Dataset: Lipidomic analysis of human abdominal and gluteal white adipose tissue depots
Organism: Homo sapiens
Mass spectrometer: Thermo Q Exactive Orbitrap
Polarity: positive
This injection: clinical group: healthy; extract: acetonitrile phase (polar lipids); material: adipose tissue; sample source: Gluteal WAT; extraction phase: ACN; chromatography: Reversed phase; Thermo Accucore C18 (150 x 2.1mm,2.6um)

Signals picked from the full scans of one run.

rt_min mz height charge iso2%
26.82 450.359 7.3e4 - -
26.82 304.249 5.2e4 - -
26.82 797.744 4.8e4 - -
26.86 852.732 5.8e4 - -
26.86 338.343 5.1e4 - -
26.86 399.348 5.1e4 - -
26.91 549.508 2.6e5 - -
26.91 566.572 6.3e4 - -
26.91 659.515 5.6e4 - -
26.95 415.107 5.8e4 - -
26.95 833.243 5.5e4 - -
27.00 427.848 1.4e5 - -
27.00 265.217 1.2e5 - -
27.00 537.168 6.5e4 - -
27.00 726.626 5.3e4 - -
27.00 908.792 4.8e4 - -
27.00 325.238 4.3e4 - -
27.04 613.184 5.0e4 - -
27.08 291.872 7.2e4 - -
27.08 627.238 6.1e4 - -
27.08 267.233 5.2e4 - -
27.08 274.189 4.8e4 - -
27.08 317.306 4.5e4 - -
27.08 683.603 4.2e4 - -
27.13 301.901 9.4e4 - -
27.13 480.370 6.0e4 - -
27.13 336.239 6.0e4 - -
27.13 329.160 5.1e4 - -
27.13 742.763 5.0e4 - -
27.13 454.867 4.8e4 - -
27.13 307.248 4.7e4 - -
27.17 593.600 7.1e4 - -
27.22 637.307 1.8e5 - -
27.22 274.882 9.4e4 - -
27.22 325.201 4.7e4 - -
27.26 420.320 1.7e5 - -
27.26 433.332 1.4e5 - -
27.26 648.464 8.2e4 - -
27.26 619.353 8.1e4 - -
27.26 553.794 4.8e4 - -
27.30 555.791 5.8e4 - -
27.30 448.282 5.1e4 - -
27.30 349.237 4.7e4 - -
27.35 429.844 9.3e4 - -
27.35 263.082 9.2e4 - -
27.35 531.409 5.7e4 - -
27.35 391.259 4.2e4 - -
27.39 359.860 9.1e4 - -
27.39 474.380 7.1e4 - -
27.39 361.857 6.5e4 - -
27.39 404.823 6.1e4 - -
27.39 894.812 4.7e4 - -
27.39 874.788 4.7e4 - -
27.39 407.280 4.5e4 - -
27.44 672.527 7.7e4 - -
27.44 855.743 6.6e4 - -
27.44 699.598 6.3e4 - -
27.44 281.843 5.9e4 - -
27.44 319.225 5.8e4 - -
27.44 417.819 5.3e4 - -
27.44 528.772 4.9e4 - -
27.44 728.518 4.6e4 - -
27.48 447.279 2.9e5 - -
27.48 341.094 7.9e4 - -
27.48 761.222 6.5e4 - -
27.48 326.343 6.1e4 - -
27.48 266.850 5.9e4 - -
27.48 283.840 5.8e4 - -
27.48 311.295 5.7e4 - -
27.48 419.815 5.7e4 - -
27.52 280.163 2.6e5 - -
27.52 495.835 1.2e5 - -
27.52 261.149 5.4e4 - -
27.52 298.246 5.0e4 - -
27.57 396.368 2.1e5 - -
27.57 470.813 1.2e5 - -
27.57 363.253 1.2e5 - -
27.57 257.100 9.0e4 - -
27.57 324.218 5.2e4 - -
27.57 347.316 5.2e4 - -
27.57 532.386 5.0e4 - -
27.57 399.348 4.5e4 - -
27.61 273.186 2.3e5 - -
27.61 276.879 7.3e4 - -
27.61 392.796 5.2e4 - -
27.66 565.820 8.5e4 - -
27.66 282.280 8.0e4 - -
27.66 332.841 6.6e4 - -
27.66 687.444 6.1e4 - -
27.66 643.836 4.6e4 - -
27.70 837.738 6.1e4 - -
27.70 726.625 6.0e4 - -
27.70 559.518 5.4e4 - -
27.70 351.253 4.8e4 - -
27.74 372.320 2.3e5 - -
27.74 363.172 6.6e4 - -
27.74 550.512 6.0e4 - -
27.74 553.793 5.8e4 - -
27.74 879.823 5.8e4 - -
27.74 797.743 5.0e4 - -
